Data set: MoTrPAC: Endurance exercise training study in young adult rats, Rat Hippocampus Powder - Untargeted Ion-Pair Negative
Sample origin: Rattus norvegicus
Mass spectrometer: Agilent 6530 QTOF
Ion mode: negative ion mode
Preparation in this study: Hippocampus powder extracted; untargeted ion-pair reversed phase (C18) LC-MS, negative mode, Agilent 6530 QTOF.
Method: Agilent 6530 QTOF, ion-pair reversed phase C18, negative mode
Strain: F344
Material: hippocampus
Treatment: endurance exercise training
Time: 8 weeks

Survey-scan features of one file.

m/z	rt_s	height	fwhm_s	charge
839.044	473	5.6e3	7	1
993.081	474	1.5e4	6	1
1015.063	474	1.0e4	6	1
408.007	474	7.1e3	7	1
696.094	485	5.2e3	3	1
832.068	487	9.7e3	5	1
146.966	487	9.7e3	24	-
513.256	500	5.7e3	7	1
61.989	502	6.0e3	16	-
473.261	507	7.8e3	5	1
1169.122	509	6.8e3	3	-
717.106	510	6.4e3	13	-
1063.166	511	6.1e4	11	-
791.088	511	6.0e3	12	-
565.166	512	3.7e4	8	1
708.138	512	9.2e3	9	-
59.959	512	7.4e3	6	-
1055.200	512	6.7e3	8	-
587.148	512	5.2e3	8	-
693.120	513	1.8e6	9	1
1040.184	513	7.8e5	8	1
445.981	513	1.6e4	10	1
346.056	515	1.7e5	11	1
1062.164	515	1.6e5	11	-
715.101	515	9.4e4	12	1
1064.168	515	1.8e4	12	-
1078.135	515	1.0e4	13	-
1062.666	515	1.0e4	11	1
428.059	516	2.2e4	14	-
1073.156	516	8.0e3	6	2
409.052	516	7.9e3	10	1
510.062	516	6.3e3	15	1
444.029	516	6.2e3	12	1
1084.145	517	4.5e4	13	1
431.034	517	1.7e4	15	1
800.079	518	9.3e3	10	1
737.082	518	8.1e3	14	1
546.065	518	7.2e3	6	1
1169.123	519	6.3e3	8	1
146.966	521	8.7e3	15	-
557.282	522	1.2e4	6	1
61.989	522	8.5e3	12	-
517.287	528	1.9e4	6	1
601.308	538	2.0e4	5	1
61.989	539	1.1e4	6	-
655.108	540	1.5e4	13	1
506.157	540	6.7e3	6	1
980.189	540	6.2e3	13	1
940.198	540	5.3e3	6	1
633.127	541	7.9e4	11	1
958.207	541	1.5e4	12	1
649.094	541	5.4e3	12	1
611.146	543	1.0e6	8	1
711.070	543	6.1e3	9	1
561.313	546	1.3e4	6	1
146.967	551	5.3e3	12	-
822.180	553	9.3e3	6	1
844.162	553	6.4e3	7	1
536.070	554	6.8e3	7	1
980.017	555	3.4e5	4	1
982.991	555	2.8e5	3	1
1038.020	555	3.5e4	4	1
955.972	555	2.0e4	4	1
645.333	555	1.8e4	9	1
1040.037	555	1.5e4	4	-
1051.945	555	7.6e3	3	1
645.335	556	2.0e4	9	1
648.308	556	7.0e3	6	1
846.157	557	8.8e3	5	1
613.140	558	1.3e5	5	1
698.118	558	1.0e4	5	1
635.123	558	7.2e3	6	1
61.989	559	1.4e4	7	-
626.052	559	1.1e4	5	1
837.087	559	6.1e3	4	1
689.048	559	5.4e3	5	-
604.070	560	1.0e5	6	1
605.339	560	2.2e4	5	-
599.194	560	7.0e3	5	1
565.048	561	2.5e5	7	1
1170.124	561	2.0e4	5	1
587.030	561	2.0e4	8	1
1153.083	561	1.3e4	6	1
1192.106	561	1.2e4	6	1
1179.196	561	6.4e3	5	1
1131.102	562	2.4e4	5	1
1172.129	563	5.3e4	6	1
1194.111	563	1.8e4	7	1
706.000	563	5.9e3	5	1
606.075	564	4.9e5	7	1
628.056	564	2.3e4	10	1
784.060	564	8.1e3	9	1
801.100	564	6.0e3	6	1
643.117	564	5.8e3	9	1
762.078	565	1.5e4	7	1
803.104	566	3.2e4	8	1
825.086	566	1.6e4	9	1
562.084	570	9.4e3	11	-
371.071	572	7.3e4	9	1
568.101	572	4.5e4	7	1
588.075	572	2.4e4	8	1
590.083	572	1.8e4	6	1
787.113	572	1.7e4	6	1
765.131	572	1.5e4	6	1
393.053	572	9.7e3	8	1
785.105	572	9.0e3	7	1
1006.125	572	7.9e3	5	1
809.094	572	7.8e3	6	1
584.067	572	5.9e3	7	1
807.087	572	5.9e3	6	1
984.142	572	5.7e3	5	1
174.041	573	3.0e4	9	1
686.123	573	7.7e3	7	1
649.366	575	1.2e4	8	1
755.094	576	6.9e3	5	1
733.386	578	2.3e4	7	1
736.362	578	1.4e4	7	1
1117.134	578	1.3e4	5	1
1139.116	578	1.2e4	5	1
580.046	578	1.0e4	7	1
1161.098	578	6.3e3	5	1
558.064	579	1.5e5	7	1
643.041	579	6.6e3	7	-
834.088	579	6.4e3	5	-
687.051	579	5.3e3	8	-
665.068	580	2.2e4	8	1
1001.087	580	1.8e4	5	1
1023.070	580	1.1e4	6	1
442.017	582	2.1e4	7	1
885.040	582	1.2e4	6	1
907.023	582	9.0e3	6	1
694.128	583	8.6e3	14	1
846.019	583	5.8e3	6	1
693.391	584	1.7e4	7	1
696.366	584	8.0e3	7	1
982.991	585	1.4e4	23	1
61.989	585	1.1e4	19	-
930.477	586	5.3e3	9	1
862.017	587	5.9e3	5	1
742.068	588	5.7e4	7	1
777.413	588	1.9e4	7	1
840.036	588	1.9e4	5	1
96.961	588	6.8e3	10	-
507.140	588	6.7e3	7	1
620.021	588	6.5e3	8	1
194.928	588	5.2e3	7	-
780.388	589	1.6e4	7	1
784.067	589	1.2e4	4	1
762.086	589	1.1e4	5	1
1107.141	589	5.2e3	4	1
686.100	590	1.9e4	4	1
1124.063	590	7.9e3	4	1
664.118	591	3.7e5	6	1
1026.096	591	1.8e4	4	1
1082.064	591	1.2e4	5	1
1004.113	592	4.7e4	5	1
1040.962	593	2.9e4	4	1
700.967	593	2.0e4	4	1
1091.146	593	1.9e4	4	1
740.392	593	7.5e3	3	-
1062.944	593	7.0e3	4	1
680.990	593	5.5e3	4	-
821.438	599	1.2e4	5	1
640.031	600	6.4e3	5	1
191.020	602	7.2e3	6	1
1018.529	604	1.5e4	13	1
784.419	604	1.0e4	7	1
781.443	604	1.0e4	7	1
1015.553	604	9.3e3	13	1
868.439	607	2.5e4	7	1
865.465	607	1.5e4	7	1
1062.555	608	3.1e4	11	1
1059.580	609	1.6e4	12	1
61.989	611	8.6e3	22	-
828.445	612	1.1e4	6	1
825.469	612	7.6e3	7	1
1103.606	614	1.9e4	12	1
909.491	614	9.8e3	7	1
1106.581	615	3.8e4	12	1
912.466	615	1.5e4	7	1
146.966	615	7.5e3	16	-
422.088	617	2.3e4	6	1
444.069	617	5.6e3	6	1
1147.632	619	2.2e4	9	1
1150.607	620	4.8e4	8	1
1194.633	620	2.2e4	12	1
872.471	620	5.7e3	6	1
956.494	621	6.4e3	6	1
953.516	621	5.2e3	5	1
673.120	623	1.4e4	7	1
1021.173	623	5.4e3	6	1
629.156	624	3.0e5	5	1
607.174	624	2.6e5	5	1
303.084	624	2.5e5	5	1
955.228	624	9.5e4	5	1
651.138	624	6.1e4	6	1
977.211	624	5.0e4	5	1
285.073	624	4.2e4	6	1
325.066	624	1.6e4	6	1
999.192	624	1.5e4	6	1
